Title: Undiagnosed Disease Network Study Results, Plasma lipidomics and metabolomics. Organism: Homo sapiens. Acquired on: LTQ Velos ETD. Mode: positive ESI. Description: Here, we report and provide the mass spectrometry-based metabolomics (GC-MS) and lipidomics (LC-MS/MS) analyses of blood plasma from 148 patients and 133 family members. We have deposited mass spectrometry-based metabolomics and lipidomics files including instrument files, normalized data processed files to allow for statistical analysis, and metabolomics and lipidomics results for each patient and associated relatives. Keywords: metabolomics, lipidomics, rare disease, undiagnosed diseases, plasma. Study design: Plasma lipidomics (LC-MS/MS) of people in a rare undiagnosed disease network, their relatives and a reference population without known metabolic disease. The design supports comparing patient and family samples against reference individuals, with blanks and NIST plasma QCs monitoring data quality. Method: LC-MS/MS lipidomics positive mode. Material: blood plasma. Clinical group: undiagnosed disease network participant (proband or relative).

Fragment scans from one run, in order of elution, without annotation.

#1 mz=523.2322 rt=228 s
60-100%: 505.362 465.075
25-60%: 463.156
5-25%: 514.706 506.238 488.342 487.241 486.371 485.190 479.220 461.336 449.044 445.306 438.094 435.237 425.141 411.067 393.283 351.209 335.224 293.247 279.015

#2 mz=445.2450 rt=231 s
60-100%: 427.243 271.119
5-25%: 429.025 428.259 409.304 399.290 387.126 385.124 253.135
0-5%: 436.700 426.236 410.210 401.262 357.251 341.083 329.266 317.057 313.227 285.240 267.148 176.984 157.073

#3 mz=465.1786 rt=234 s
60-100%: 433.120 387.152
25-60%: 409.088
0-5%: 447.253 377.098 331.104

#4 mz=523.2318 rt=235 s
60-100%: 465.181 433.154 387.190
25-60%: 385.288 331.127 123.080
5-25%: 508.691 477.109 389.739 343.876 281.276 179.069 170.015 155.861 134.165 96.118

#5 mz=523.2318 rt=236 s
60-100%: 465.129
25-60%: 505.297
5-25%: 504.517 487.279 463.202 393.188
0-5%: 517.003 506.234 479.343 477.293 470.526 461.254 449.080 435.222 425.229 403.243 385.386 363.092 335.224 323.282 320.847 294.851

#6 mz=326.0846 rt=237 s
60-100%: 308.190
25-60%: 309.175 307.256
5-25%: 293.258 291.256 290.327 285.168 281.260 280.222 279.290 268.272 267.134 266.224 238.261 211.010 210.220 209.208 183.185 140.072 137.994 112.003 109.037

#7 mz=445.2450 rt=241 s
60-100%: 427.323
25-60%: 428.323
5-25%: 436.886 429.249 426.364 409.244 401.266 387.259 385.154 371.087 369.317 313.237 271.084 255.151 238.998
0-5%: 417.276 399.337 386.166 357.138 315.193 299.261 197.136

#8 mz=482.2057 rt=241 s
60-100%: 482.207
25-60%: 426.112
5-25%: 394.763 341.660 189.160 173.193 115.075

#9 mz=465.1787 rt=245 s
60-100%: 433.193 387.223
25-60%: 409.112
0-5%: 377.142 331.146

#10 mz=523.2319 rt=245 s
60-100%: 465.186
5-25%: 505.354 504.679 463.212
0-5%: 506.293 487.159 485.202 466.193 445.273 435.292 403.247 393.317 391.222 367.251 293.141

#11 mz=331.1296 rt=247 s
60-100%: 275.057 175.007
25-60%: 231.071
5-25%: 314.281 313.220 227.064 181.085 83.044
0-5%: 299.237 295.283 285.235 273.015 271.323 169.133 101.107

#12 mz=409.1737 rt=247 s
60-100%: 409.174
5-25%: 377.091 331.130
0-5%: 391.106 321.029 313.120 275.068 117.010

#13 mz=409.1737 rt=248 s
60-100%: 377.068 331.106
5-25%: 409.175 391.210
0-5%: 373.219 363.219 353.051 351.232 349.185

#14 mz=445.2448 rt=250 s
60-100%: 427.187
25-60%: 429.194 428.187 409.304
5-25%: 417.471 413.241 401.393 399.383 391.362 387.246 385.157 371.256 369.399 350.331 324.878 317.133 313.189 285.194 269.252 253.107 209.150 123.076

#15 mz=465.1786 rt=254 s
60-100%: 433.175 387.219
25-60%: 409.141
0-5%: 408.357 377.133 331.160

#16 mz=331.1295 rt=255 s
60-100%: 275.025 174.943
25-60%: 231.008
5-25%: 313.181 227.067 180.982 83.084
0-5%: 314.172 312.225 285.187 271.075 270.219 101.003

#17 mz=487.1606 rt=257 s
60-100%: 469.355
25-60%: 439.956
5-25%: 470.173 468.307 455.297 451.337 443.328 441.300 431.194 429.313 428.416 427.216 426.285 423.386 412.366 399.260 387.363 367.364 357.345 355.230 339.251 299.325

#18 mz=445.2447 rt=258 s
60-100%: 427.322
25-60%: 409.355
5-25%: 436.876 429.151 428.347 426.470 401.208 399.322 389.414 387.249 385.259 383.192 381.314 353.059 343.257 331.314 329.298 315.282 313.251 311.291 307.271 277.079

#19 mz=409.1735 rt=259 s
60-100%: 409.174
5-25%: 377.091 331.130
0-5%: 391.107 352.042 321.029 313.120 275.068 245.094 175.015 165.031 147.020 117.010

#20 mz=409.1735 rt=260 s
60-100%: 377.106 331.159
5-25%: 391.285
0-5%: 390.283 373.246 363.320 353.087 352.108 351.249 349.236

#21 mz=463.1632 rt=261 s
60-100%: 407.102
25-60%: 463.164
5-25%: 351.039 275.008

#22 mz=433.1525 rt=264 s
60-100%: 377.075
5-25%: 388.161 387.167 347.064 320.997
0-5%: 415.252 146.923

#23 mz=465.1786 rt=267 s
60-100%: 433.221 387.240
5-25%: 409.200
0-5%: 377.158 331.204

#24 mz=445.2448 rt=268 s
60-100%: 427.450
25-60%: 428.403 409.406
5-25%: 429.288 417.258 413.220 399.244 391.272 387.318 385.273 369.252 357.181 343.206 341.313 321.322 293.174 282.242 274.966 255.259 253.183 153.193 149.124

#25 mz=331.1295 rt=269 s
60-100%: 275.022 174.929
25-60%: 231.017
5-25%: 313.150 226.966 180.942 83.020
0-5%: 101.010

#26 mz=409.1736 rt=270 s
60-100%: 391.213
25-60%: 377.178 331.141
5-25%: 392.262 390.267 373.258 365.051 363.320 353.025 351.237 350.434 349.266 345.195 335.220 321.207 311.293 295.251 291.165 279.077 277.020 223.073
0-5%: 293.297

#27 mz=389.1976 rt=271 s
60-100%: 333.135
25-60%: 389.197 332.133
0-5%: 277.073

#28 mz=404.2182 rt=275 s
60-100%: 387.209
25-60%: 386.299
5-25%: 385.332 369.216 359.220 346.277 341.240 330.186 311.770 157.074 123.099
0-5%: 368.405 360.447 344.368 327.246 255.106 223.101 169.146 165.112 137.073 113.072 99.138

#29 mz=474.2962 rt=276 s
60-100%: 457.152 387.167
25-60%: 456.299 455.334 439.214
5-25%: 438.316 437.382 414.185 413.310 411.329 397.058 313.152 267.142 227.184
0-5%: 399.325 398.311 393.248 331.197 209.132 197.044 189.068 169.046

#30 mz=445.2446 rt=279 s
60-100%: 427.396
25-60%: 409.392
5-25%: 429.166 428.508 405.083 400.456 385.110 351.296 350.403 333.237 321.125 313.254 277.328 268.092 243.252 241.190 237.062 223.082 196.873 167.049 149.047
0-5%: 257.122

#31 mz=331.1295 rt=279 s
60-100%: 275.110 174.997
25-60%: 231.095
5-25%: 313.250 227.066 181.039
0-5%: 314.248 301.237 285.150 101.040

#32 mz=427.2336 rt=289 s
60-100%: 409.227
25-60%: 410.334 315.323 269.229
5-25%: 395.355 391.371 381.314 368.939 367.282 354.057 353.032 339.324 334.106 297.211 295.267 287.239 239.215 237.069 185.041 181.103 129.011 123.045

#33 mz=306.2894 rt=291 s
60-100%: 289.077
25-60%: 288.153
5-25%: 271.091 262.098 261.147 247.206 243.127 221.033 185.068 183.048
0-5%: 263.061 260.190 253.207 246.159 225.088 191.961 176.095 154.988 152.099 151.054 132.966 121.031

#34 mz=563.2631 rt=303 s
60-100%: 545.420 507.256
25-60%: 546.398 544.719 505.278 503.354
5-25%: 531.364 528.415 527.447 519.303 504.319 501.329 489.452 475.445 465.240 461.407 451.283 433.395 391.221 375.364 357.195 183.093

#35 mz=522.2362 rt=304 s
60-100%: 449.161
25-60%: 505.310 504.555
5-25%: 513.573 487.319 486.442 485.416 466.230 463.112 462.061 422.259 392.272 348.392 347.349 279.317
0-5%: 477.500 464.307 447.355 434.304 349.307 137.021 123.006

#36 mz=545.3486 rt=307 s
60-100%: 536.299 527.289
25-60%: 485.223 478.552
5-25%: 537.023 528.342 513.443 509.359 501.113 498.749 489.230 487.302 457.332 454.670 415.359 387.727 344.346 339.273 323.089 299.707 267.177 211.183

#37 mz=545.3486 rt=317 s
60-100%: 527.385 478.202
25-60%: 536.343 528.313 510.238 489.115 485.313 479.013
5-25%: 526.646 513.398 509.355 501.303 487.358 484.672 483.499 471.246 463.082 445.299 433.259 415.273 399.178 385.213

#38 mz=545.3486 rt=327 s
60-100%: 527.366 485.284
25-60%: 528.355 526.474 510.320 501.347 487.297 427.037
5-25%: 494.492 482.434 469.370 433.340 415.386 399.280 371.227 357.174 353.351 249.136 209.059 195.155 169.177 165.141

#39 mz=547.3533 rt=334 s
60-100%: 530.384 529.377 487.225
5-25%: 538.979 538.231 528.689 515.368 512.384 511.496 503.191 489.287 488.318 485.356 471.276 459.232 453.255 403.309 399.217 337.391 331.231
0-5%: 267.064 209.173

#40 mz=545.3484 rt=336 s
60-100%: 527.413
25-60%: 528.294 510.446 485.152 445.227
5-25%: 509.364 494.420 470.337 443.099 440.530 433.439 423.473 383.260 379.305 345.225 330.364 309.322 281.261 265.173 235.190 205.242 184.006

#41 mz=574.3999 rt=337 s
60-100%: 133.086
25-60%: 177.112 102.067
5-25%: 473.192 455.189 375.172 250.727 213.158 177.890 169.085 155.099 149.040 124.081 113.059

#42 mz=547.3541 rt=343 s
60-100%: 538.282 530.409 529.443 487.266
25-60%: 538.893
5-25%: 528.668 515.269 512.375 511.475 503.326 489.462 488.441 475.510 473.334 431.336 417.300
0-5%: 474.799 471.269 449.290 432.309 331.249 309.329

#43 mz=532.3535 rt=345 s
60-100%: 487.327
25-60%: 431.229
5-25%: 515.390
0-5%: 532.352 514.560 375.308

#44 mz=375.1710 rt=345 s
60-100%: 375.172 319.109
25-60%: 263.047

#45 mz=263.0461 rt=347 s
60-100%: 245.258
5-25%: 235.039 231.080 221.102 219.163 217.203 205.071 203.122 193.178 175.200 165.128 151.137 132.087 123.096
0-5%: 246.079 227.275 207.155 163.154 161.013 153.101 149.100 109.138

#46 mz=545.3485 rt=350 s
60-100%: 527.407
25-60%: 526.337
5-25%: 528.404 510.213 502.522 485.284 473.535 469.262 429.299 416.280 415.218 371.272 364.262 339.094 299.313 297.184 295.151 245.056 184.159
0-5%: 513.301 444.328 270.082

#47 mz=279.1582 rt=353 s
60-100%: 279.157 149.023
5-25%: 261.221 261.184 261.110 243.211 243.137 233.151 191.143 191.105 163.112 149.132 139.112 137.132 137.096 135.117 133.101 123.117 123.080 121.101 109.101 95.085

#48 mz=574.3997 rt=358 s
60-100%: 481.128
5-25%: 557.443 556.525 555.683 539.402 481.858
0-5%: 538.720 514.397 507.655 487.468 473.246 472.092 455.285

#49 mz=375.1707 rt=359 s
60-100%: 375.172 319.109
25-60%: 263.047

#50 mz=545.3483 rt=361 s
60-100%: 527.320
25-60%: 528.402 184.003
5-25%: 536.554 526.355 509.381 501.013 489.367 487.295 485.147 471.170 450.739 445.285 433.224 401.292 367.268 353.155 347.426 341.284 289.343 285.182 194.055

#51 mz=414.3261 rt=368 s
60-100%: 321.294
25-60%: 320.315 301.230
5-25%: 322.293 300.222

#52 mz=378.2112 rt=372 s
60-100%: 360.339
25-60%: 361.200 115.096 99.052
5-25%: 369.327 343.368 342.205 318.305 279.314 262.318 248.152 213.212 195.246 171.089 157.093 155.076 141.093 123.105 116.041 113.021 111.111 97.058

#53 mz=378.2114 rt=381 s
60-100%: 360.281
25-60%: 361.230
5-25%: 343.178 342.298 320.342 318.029 315.056 301.041 262.254 248.141 156.944 155.127 141.119 123.060 116.059 115.015 113.024 111.060 101.033 99.021 97.112 95.061

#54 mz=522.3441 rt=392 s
60-100%: 184.073
25-60%: 186.077 185.077
0-5%: 522.344 504.335 104.107

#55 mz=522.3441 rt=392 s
60-100%: 504.365 184.026
25-60%: 503.386 185.026
5-25%: 186.025
0-5%: 502.374

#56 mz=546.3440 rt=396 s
60-100%: 184.073
25-60%: 185.077 104.107
5-25%: 546.343 528.335 485.204 186.077 167.980 105.110
0-5%: 503.213 185.991 125.000

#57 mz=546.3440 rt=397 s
60-100%: 527.351
25-60%: 528.295 183.978
5-25%: 184.996
0-5%: 529.303 526.383 485.279 185.969

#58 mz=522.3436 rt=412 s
60-100%: 184.073
25-60%: 186.077 185.077 104.107
5-25%: 522.346 504.335 461.203 458.407 457.401 167.980 105.110
0-5%: 504.414 486.405 468.389 467.385 111.044

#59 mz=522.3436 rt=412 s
60-100%: 504.348
25-60%: 503.420
5-25%: 486.407 485.415 461.185 185.986 184.996 184.012
0-5%: 502.348 468.392 467.388 458.433 457.470

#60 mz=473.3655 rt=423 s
60-100%: 455.397 427.411 208.100
25-60%: 454.425 445.394 426.426 209.110 191.054
5-25%: 456.322 453.534 437.372 429.477 425.441 413.342 207.115 192.042 190.101 162.066
0-5%: 415.328 341.262 163.175 161.053
